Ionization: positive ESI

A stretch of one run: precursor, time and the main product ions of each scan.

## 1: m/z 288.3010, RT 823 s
mass/charge Abundance
288.3015 388
270.3031 73
270.2818 54
250.9667 48
248.9947 56
234.0540 50
172.0526 38
107.0880 102
106.0903 861
102.0956 115
88.0802 1000
70.0755 42
70.0686 168
68.0535 74

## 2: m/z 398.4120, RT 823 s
mass/charge Abundance
380.4008 32
231.2594 113
230.2566 1000
213.2471 76
213.1929 124
212.2444 290
149.1389 20
105.0747 23
95.0902 86
85.1063 28
81.0745 29

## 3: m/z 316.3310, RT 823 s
mass/charge Abundance
316.3347 485
298.3340 115
254.2926 100
239.0602 78
238.1122 61
235.0984 96
166.9710 260
106.0928 544
88.0793 1000
85.1070 115
81.0726 70
71.0889 182
70.0687 203
57.0759 59

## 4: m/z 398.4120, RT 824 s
mass/charge Abundance
231.2611 129
230.2572 1000
213.2464 48
213.1944 89
212.2445 232
147.1217 32
119.0900 27
109.1059 34
107.0915 33
105.0729 23
95.0905 52
93.0742 23

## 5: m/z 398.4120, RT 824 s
mass/charge Abundance
231.2596 197
230.2563 1000
213.2564 23
213.2439 85
213.1910 113
212.2452 242
147.1258 34
135.1178 27
107.0899 49
105.0744 33
95.0915 60
91.0575 26
81.0736 30
79.0592 33

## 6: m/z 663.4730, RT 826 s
mass/charge Abundance
552.3426 36
551.3467 68
496.2844 213
495.2814 1000
441.2282 23
440.2205 217
439.2166 847
384.1577 124
383.1524 587
328.0930 74
327.0880 371

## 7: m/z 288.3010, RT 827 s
mass/charge Abundance
288.3041 600
270.2816 127
171.1193 43
138.0981 70
121.1077 53
106.0916 787
102.1007 57
102.0939 100
89.0819 52
88.0801 1000
85.1054 106
72.0852 43
71.0706 98
70.0694 365

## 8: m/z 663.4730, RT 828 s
mass/charge Abundance
552.3503 33
551.3445 97
497.2911 36
496.2836 290
495.2801 1000
441.2252 21
440.2206 193
439.2166 888
384.1575 102
383.1519 625
328.0885 60
327.0880 370
251.0559 29

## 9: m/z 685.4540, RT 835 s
mass/charge Abundance
685.4565 1000
497.2784 5
417.8452 5

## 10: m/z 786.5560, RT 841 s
mass/charge Abundance
608.4100 24
607.4088 83
552.3469 98
551.3447 314
497.2851 26
496.2834 276
495.2798 1000
440.2197 93
439.2159 472
384.1545 21
383.1504 163
327.0880 30
125.0940 53
124.0918 971

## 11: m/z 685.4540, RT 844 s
mass/charge Abundance
685.4535 1000
643.6118 18
639.3104 14
637.6598 13
558.2183 14
455.0419 16
451.3324 19
334.2523 14
247.0736 23
205.1995 13
174.1291 15
133.1049 23
121.0168 33
73.0499 15

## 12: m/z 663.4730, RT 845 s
mass/charge Abundance
552.3485 26
551.3441 96
497.2816 35
496.2854 258
495.2801 1000
440.2213 158
439.2154 851
384.1534 93
383.1522 550
328.0941 42
327.0866 325

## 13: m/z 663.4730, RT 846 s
mass/charge Abundance
552.3517 30
551.3444 114
496.2837 266
495.2795 1000
440.2188 188
439.2157 931
384.1535 106
383.1510 530
328.0877 61
327.0875 304
121.0205 22

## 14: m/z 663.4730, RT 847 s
mass/charge Abundance
552.3691 31
552.3274 35
551.3399 98
497.2878 27
496.2858 215
495.2790 1000
441.2226 32
440.2193 137
439.2151 883
384.1538 129
383.1508 711
328.0893 52
327.0874 320
307.1166 26

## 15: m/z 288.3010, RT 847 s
mass/charge Abundance
288.3003 368
270.2927 131
248.9933 65
142.1047 28
131.0930 28
112.0748 39
108.0521 31
106.0918 984
102.0944 167
90.0808 28
88.0816 1000
71.0770 33
70.0684 310
57.0732 49

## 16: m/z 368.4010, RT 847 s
mass/charge Abundance
368.4005 1000
326.9787 42
324.3321 34
285.3079 38
267.0012 29
201.2099 102
200.2066 932
130.1260 34
116.1115 48
102.0972 171
88.0791 133
85.1094 33
83.0905 30
73.0507 48

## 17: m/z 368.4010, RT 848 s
mass/charge Abundance
368.4012 1000
327.9886 72
326.9771 63
325.3397 70
324.3412 35
250.9739 50
229.2037 49
201.2102 98
200.2090 757
186.2281 39
165.9840 33
102.0933 204
88.0773 34
74.0638 30

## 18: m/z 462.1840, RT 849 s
mass/charge Abundance
462.1841 1000
444.1724 39
421.1837 23
420.1713 96
320.0082 65
307.0008 95
267.9868 19
266.9793 108
264.9871 22
248.9666 39
224.9680 46
183.9954 55
165.9841 26
141.9837 94

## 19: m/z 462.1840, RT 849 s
mass/charge Abundance
462.1839 1000
444.1700 19
422.1685 22
420.1708 85
321.0215 18
320.0072 50
307.0011 68
266.9828 114
264.9824 20
248.9688 26
235.0082 18
224.9716 55
183.9960 31
141.9833 110

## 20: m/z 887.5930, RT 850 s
mass/charge Abundance
887.5939 1000
647.3690 29
646.3656 230
645.3629 868
405.1495 49
347.1063 20

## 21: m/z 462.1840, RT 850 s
mass/charge Abundance
462.1845 1000
444.1715 29
422.1767 31
420.1694 114
320.0081 37
307.0020 71
267.9802 31
266.9795 138
248.9677 41
224.9703 49
223.0080 24
183.9933 67
165.9867 37
141.9837 97

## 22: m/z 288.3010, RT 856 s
mass/charge Abundance
288.2992 276
270.3061 50
270.2768 39
250.9839 42
248.9892 37
222.9485 34
205.0233 57
196.9831 44
192.0824 51
106.0908 584
102.0966 62
89.0852 62
88.0798 1000
70.0689 212

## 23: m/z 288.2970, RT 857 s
mass/charge Abundance
288.2957 511
270.2939 124
252.9526 56
250.9726 244
248.9999 137
205.0214 97
150.0627 82
140.9745 65
107.0984 105
106.0913 696
102.0972 206
89.0777 138
88.0792 1000
70.0707 356

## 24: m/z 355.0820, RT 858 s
mass/charge Abundance
326.9719 139
268.0062 114
267.0509 132
267.0086 846
254.9418 138
252.9557 100
252.0538 85
251.9747 184
250.9762 1000
185.1091 93
178.9706 91
116.0567 486
101.0574 139
73.0510 206

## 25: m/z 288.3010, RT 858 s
mass/charge Abundance
288.3004 376
271.2850 66
250.9749 251
249.0026 150
222.9383 125
203.0182 55
192.9888 222
178.9680 72
151.0249 71
106.0912 573
102.0981 102
88.0806 1000
85.1040 136
70.0700 454

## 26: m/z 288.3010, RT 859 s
mass/charge Abundance
288.2997 561
250.9689 66
249.0005 233
179.0049 91
178.9698 151
176.9925 66
133.0974 71
133.0162 81
107.0933 66
106.0913 943
102.0982 70
88.0806 1000
85.1068 71
70.0701 717

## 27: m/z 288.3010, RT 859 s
mass/charge Abundance
288.2971 355
270.2880 90
250.9702 48
248.9974 97
230.1051 51
205.0175 89
106.0908 733
102.0963 101
89.0830 70
88.0802 1000
85.1051 80
71.0662 47
70.0681 231
68.0507 52

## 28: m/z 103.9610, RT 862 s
mass/charge Abundance
93.0987 415
93.0551 1000
92.0551 453
81.0783 490
79.0573 415
79.0478 604

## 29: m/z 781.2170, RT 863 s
mass/charge Abundance
781.2155 1000
779.2091 7
683.4061 5
660.5123 12
537.3807 6
264.2789 7
200.0710 10

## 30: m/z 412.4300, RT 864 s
mass/charge Abundance
394.4134 20
231.2577 118
230.2563 1000
227.2086 107
213.2452 34
212.2443 240
95.0903 25

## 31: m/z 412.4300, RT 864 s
mass/charge Abundance
394.4222 22
231.2600 131
230.2563 1000
227.2087 103
226.2228 21
213.2510 41
212.2455 296
95.0907 26

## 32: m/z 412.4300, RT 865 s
mass/charge Abundance
394.4157 26
231.2604 132
230.2563 1000
227.2094 112
226.2215 25
213.2485 25
212.2449 290

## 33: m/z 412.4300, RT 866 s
mass/charge Abundance
394.4182 27
231.2606 117
230.2563 1000
227.2083 98
213.2464 26
212.2447 260

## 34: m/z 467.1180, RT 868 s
mass/charge Abundance
467.1171 1000
460.0722 51
421.1693 45
298.3190 162
283.1424 40
283.0329 164
280.0179 44
254.2971 93
240.2432 61
221.1411 45
200.2446 54
165.0788 45
153.9874 43
130.9957 51

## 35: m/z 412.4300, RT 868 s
mass/charge Abundance
394.4195 32
231.2598 110
230.2562 1000
227.2082 90
213.2495 40
212.2449 256
95.0894 27
81.0747 20

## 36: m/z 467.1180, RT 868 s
mass/charge Abundance
467.1160 1000
345.1530 54
308.0328 25
299.3208 86
298.3217 135
276.2663 36
230.2500 36
200.1202 25
174.1397 31
172.1296 22
141.9920 24
139.0763 31
102.0991 54
99.0758 25

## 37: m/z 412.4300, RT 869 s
mass/charge Abundance
394.4244 21
231.2605 115
230.2567 1000
227.2091 92
213.2477 35
212.2458 251
85.1043 24

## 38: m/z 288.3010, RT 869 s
mass/charge Abundance
288.3018 521
270.2866 119
250.9763 100
248.9931 51
222.9483 58
203.0040 66
189.0967 48
178.9714 58
134.0826 42
124.0895 92
106.0922 772
102.0942 156
88.0795 1000
70.0695 348

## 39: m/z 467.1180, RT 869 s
mass/charge Abundance
467.1179 1000
423.2725 19
335.1847 18
319.1497 23
299.3329 17
298.3234 59
281.3074 24
208.0378 23
156.1316 16
116.1132 26
112.9982 20
107.0954 16
101.0375 56
81.0771 16

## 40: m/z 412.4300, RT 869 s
mass/charge Abundance
394.4162 29
231.2596 107
230.2565 1000
227.2083 95
213.2498 45
212.2445 263
95.0876 22

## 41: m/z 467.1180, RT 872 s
mass/charge Abundance
467.1162 1000
420.1628 77
406.1024 77
388.1226 66
351.1060 74
326.1011 147
299.3196 155
298.3301 175
293.9846 85
278.0820 182
224.9640 79
200.2431 190
156.0998 92
139.0722 149

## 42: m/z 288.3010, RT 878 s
mass/charge Abundance
288.2973 565
270.2962 189
270.2805 116
269.0822 107
250.9808 99
250.9611 100
226.2660 124
178.9685 180
107.0913 113
106.0924 949
102.0957 139
88.0806 1000
85.1052 139
70.0706 296

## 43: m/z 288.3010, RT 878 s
mass/charge Abundance
288.3019 335
270.2793 60
248.9954 192
247.0684 90
244.2722 76
226.2601 47
148.0915 48
106.0912 798
102.0999 49
102.0928 57
88.0815 1000
85.1068 111
71.0948 45
70.0687 156

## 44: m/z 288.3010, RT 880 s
mass/charge Abundance
288.3008 513
271.2886 49
250.9752 50
192.9933 60
178.9744 139
166.9864 63
155.0749 57
106.0926 821
95.0842 41
89.0803 47
88.0804 1000
85.1067 47
71.0881 48
70.0694 199

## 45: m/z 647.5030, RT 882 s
mass/charge Abundance
251.1151 256
227.1151 376
225.0990 1000
187.0824 704
149.1386 249
135.1228 240
121.1066 516
119.0916 231
109.1064 345
107.0903 488
105.0739 281
95.0900 696
93.0742 331
81.0739 858

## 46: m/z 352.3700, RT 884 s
mass/charge Abundance
352.3685 1000
170.1614 7
156.1435 18
142.1265 17
140.1127 7
87.1021 16
86.1006 292
84.0833 8

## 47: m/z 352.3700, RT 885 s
mass/charge Abundance
352.3687 1000
212.0108 6
170.1642 7
156.1429 18
142.1298 10
140.1138 11
87.1043 11
86.1008 298
84.0865 8

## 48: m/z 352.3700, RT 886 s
mass/charge Abundance
352.3685 1000
212.0161 9
170.1627 6
156.1437 11
142.1269 15
140.1112 10
112.0798 13
105.9600 7
87.1033 9
86.1007 256
84.0845 15
81.0734 9
69.0774 9

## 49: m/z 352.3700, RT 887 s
mass/charge Abundance
352.3684 1000
212.0143 9
196.1778 12
170.1640 12
157.1478 9
156.1458 14
142.1267 8
140.1133 11
87.1041 11
86.1006 279

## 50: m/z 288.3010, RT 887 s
mass/charge Abundance
288.2977 433
284.0247 60
271.2932 49
270.2957 66
270.2820 86
270.2694 80
151.0254 38
121.9164 43
118.0628 59
106.0919 706
102.0977 174
88.0801 1000
71.0910 41
70.0683 363

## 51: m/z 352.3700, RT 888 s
mass/charge Abundance
352.3689 1000
213.0164 12
159.0857 10
156.1464 16
142.1290 14
142.1205 10
140.1140 21
133.1067 8
105.9586 11
97.0920 13
87.1030 24
86.1005 290
84.0860 12
81.0761 13

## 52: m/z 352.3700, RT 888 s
mass/charge Abundance
352.3678 1000
270.0685 25
213.0125 35
206.0327 12
170.9847 18
170.1587 12
156.1467 53
112.0795 25
109.1016 10
95.0900 17
86.1004 181
85.0888 22
84.0859 10
73.0509 13

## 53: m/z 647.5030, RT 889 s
mass/charge Abundance
251.1141 323
227.1150 354
225.0983 994
187.0811 685
183.0857 349
135.1234 283
123.1220 246
121.1066 599
109.1067 395
107.0905 615
95.0900 777
93.0746 416
81.0740 1000
79.0585 250

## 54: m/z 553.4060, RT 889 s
mass/charge Abundance
513.3917 70
513.0784 87
470.0736 115
470.0350 91
394.1123 66
314.1940 93
313.1886 1000
313.1475 105
263.2125 97
225.1012 64
172.0607 87
148.0358 64
143.0877 76
85.1042 68

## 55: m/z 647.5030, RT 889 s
mass/charge Abundance
227.1142 322
225.0984 1000
187.0821 706
183.0864 244
135.1217 235
123.1222 231
121.1067 485
119.0918 270
109.1059 398
107.0898 453
105.0742 234
95.0905 696
93.0745 402
81.0740 915

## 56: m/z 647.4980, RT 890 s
mass/charge Abundance
251.1151 229
227.1135 293
225.0997 1000
187.0826 689
183.0865 248
121.1066 417
109.1059 283
107.0904 379
105.0754 347
95.0899 674
93.0740 441
91.0597 227
81.0743 865
79.0588 235

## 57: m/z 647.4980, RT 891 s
mass/charge Abundance
251.1172 246
227.1125 368
225.0983 1000
187.0822 581
135.1230 303
121.1060 600
109.1065 298
107.0904 359
105.0734 239
95.0904 719
93.0754 282
91.0591 248
81.0743 937
79.0591 247

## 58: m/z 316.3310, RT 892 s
mass/charge Abundance
316.3355 561
306.1212 39
298.3245 181
254.2867 72
236.1145 39
123.0975 45
121.1010 54
121.0359 37
106.0915 604
88.0810 1000
79.0585 44
71.0880 69
70.0718 43
70.0611 102

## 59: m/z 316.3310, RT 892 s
mass/charge Abundance
316.3341 523
252.2791 83
157.0987 61
134.9323 92
121.1027 64
109.0793 179
106.0881 830
102.1014 125
89.0856 78
88.0811 1000
85.1021 61
71.0886 68
71.0749 111
70.0681 267

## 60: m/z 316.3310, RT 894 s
mass/charge Abundance
316.3286 777
299.3188 82
298.3182 203
158.1021 67
107.0958 80
106.0909 858
102.0899 91
91.0569 88
88.1043 259
88.0794 1000
71.0919 101
71.0703 213
70.0675 211
57.0772 69

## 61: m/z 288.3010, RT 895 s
mass/charge Abundance
270.2922 47
250.9735 73
249.9973 62
176.9941 89
151.0788 44
123.9124 39
121.0751 60
106.0905 1000
106.0694 37
102.0982 115
89.0859 98
88.0791 791
85.1063 89
70.0681 484

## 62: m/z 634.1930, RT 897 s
mass/charge Abundance
634.1858 1000
632.1839 33
605.6278 32
514.3939 60
513.3960 118
446.1434 42
436.4790 45
374.3051 170
278.2852 53
210.1270 32
135.1115 33
126.0959 36
111.1199 37
98.0660 36

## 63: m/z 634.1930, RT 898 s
mass/charge Abundance
634.1880 1000
630.9630 32
572.4719 41
539.3250 53
513.3832 79
470.3776 35
401.0429 36
394.9128 37
390.7123 35
317.2173 82
278.2970 41
130.0653 30
102.0599 30
95.0888 78

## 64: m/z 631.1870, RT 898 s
mass/charge Abundance
631.1894 1000
618.5212 14
615.3602 10
541.3836 13
514.4054 10
513.3961 22
461.4101 9
445.3022 9
443.3545 11
281.0536 12
266.1827 10
264.2774 16
225.0610 22
223.0193 12

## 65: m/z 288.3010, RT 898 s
mass/charge Abundance
288.2993 538
270.2785 99
234.0302 46
203.0130 51
179.0020 49
162.0526 52
145.0175 43
107.0942 148
106.0903 641
102.0947 150
88.1157 43
88.0792 1000
71.0922 53
70.0692 218

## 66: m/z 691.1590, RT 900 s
mass/charge Abundance
691.3897 11
691.1558 1000

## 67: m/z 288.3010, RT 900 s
mass/charge Abundance
288.2999 680
250.9820 96
220.9580 130
194.9881 47
180.0014 58
178.9682 72
151.1402 62
132.9874 45
108.0719 69
106.0904 892
102.0977 63
88.0791 1000
71.0920 65
70.0681 330

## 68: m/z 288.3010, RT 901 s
mass/charge Abundance
288.2988 235
248.9960 57
227.2594 61
156.0562 68
151.9213 47
122.9878 44
106.0910 1000
102.0959 72
88.0804 525
86.0620 54
85.1051 43
71.0886 56
71.0729 51
70.0688 373

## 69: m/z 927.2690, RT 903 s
mass/charge Abundance
927.2706 1000
731.5242 9
344.0228 11
343.0275 6
340.1461 6

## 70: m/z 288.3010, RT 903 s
mass/charge Abundance
288.3002 323
270.2854 62
248.9948 104
242.2527 51
223.1204 49
202.9767 75
167.9839 55
106.0916 1000
102.0944 124
89.0812 60
88.0802 668
85.1115 73
81.0705 155
70.0695 375

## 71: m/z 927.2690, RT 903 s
mass/charge Abundance
927.6432 9
927.2732 1000
926.7448 9
926.6351 11

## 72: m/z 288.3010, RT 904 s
mass/charge Abundance
288.3021 567
270.2881 55
270.2490 45
265.0473 61
252.2732 61
249.0008 61
222.9471 105
221.0249 86
108.0980 74
106.0908 800
102.1001 88
88.0795 1000
86.0646 71
70.0692 347

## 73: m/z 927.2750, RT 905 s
mass/charge Abundance
927.2730 1000
866.5505 5
539.3847 6
357.0813 7
356.0865 6
344.0256 6
343.0170 5
283.0626 9
281.0569 10
267.0085 7
224.0701 5
209.0396 8

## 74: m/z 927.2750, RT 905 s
mass/charge Abundance
927.2711 1000
341.0241 5
282.0606 7
281.0577 6

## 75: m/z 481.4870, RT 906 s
mass/charge Abundance
243.2568 38
242.2567 299
241.2449 166
240.2411 1000
224.2393 29
212.2433 24
88.0800 269

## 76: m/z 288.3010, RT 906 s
mass/charge Abundance
288.2998 705
270.2997 176
250.9731 121
224.9283 114
205.0905 87
178.9703 62
106.0921 955
102.0967 328
98.9605 101
91.0565 44
88.0796 1000
85.1051 54
71.0878 62
70.0688 392

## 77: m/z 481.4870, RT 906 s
mass/charge Abundance
252.2449 22
243.2620 60
242.2562 331
241.2441 107
240.2405 1000
88.0800 264

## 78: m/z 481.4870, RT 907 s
mass/charge Abundance
252.2413 22
243.2592 28
242.2561 320
241.2420 138
240.2407 1000
224.2459 21
88.0802 276

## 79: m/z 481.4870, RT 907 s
mass/charge Abundance
243.2608 62
242.2548 328
241.2441 134
240.2410 1000
88.0801 293

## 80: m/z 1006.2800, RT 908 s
mass/charge Abundance
1006.2720 1000
1004.2607 28

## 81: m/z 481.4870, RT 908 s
mass/charge Abundance
243.2608 48
242.2565 356
241.2459 121
240.2405 1000
212.2445 21
88.0802 280

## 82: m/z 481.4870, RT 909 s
mass/charge Abundance
252.2386 26
243.2624 42
242.2561 351
241.2436 139
240.2407 1000
88.0798 285

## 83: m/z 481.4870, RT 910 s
mass/charge Abundance
252.2407 26
243.2609 53
242.2567 294
241.2428 123
240.2406 1000
88.0804 260

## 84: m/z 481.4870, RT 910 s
mass/charge Abundance
252.2429 28
243.2605 49
242.2564 295
241.2436 129
240.2412 1000
88.0802 248

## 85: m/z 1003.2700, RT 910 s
mass/charge Abundance
1003.2738 1000
1001.7140 16
694.4857 7
693.4894 12
355.0823 5
329.2222 7
291.2389 6

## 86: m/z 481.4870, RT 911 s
mass/charge Abundance
252.2410 24
243.2593 43
242.2568 301
241.2445 119
240.2403 1000
212.2466 22
88.0802 291

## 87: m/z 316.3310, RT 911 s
mass/charge Abundance
316.3328 761
277.1786 67
260.1362 69
254.2983 237
238.1166 92
134.0846 161
107.0546 122
106.0908 841
102.0961 67
88.0796 1000
85.1071 171
71.0947 71
71.0709 78
70.0665 273

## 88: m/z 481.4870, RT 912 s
mass/charge Abundance
243.2602 45
242.2563 311
241.2452 128
240.2411 1000
212.2441 29
88.0801 252

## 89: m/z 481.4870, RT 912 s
mass/charge Abundance
252.2420 30
243.2616 35
242.2570 283
241.2450 131
240.2410 1000
212.2462 25
88.0805 265
72.0492 20

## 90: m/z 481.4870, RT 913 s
mass/charge Abundance
243.2573 57
242.2568 332
241.2446 144
240.2408 1000
212.2467 23
88.0802 304

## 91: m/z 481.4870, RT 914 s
mass/charge Abundance
252.2392 24
243.2608 38
242.2565 294
241.2440 126
240.2408 1000
88.0803 272
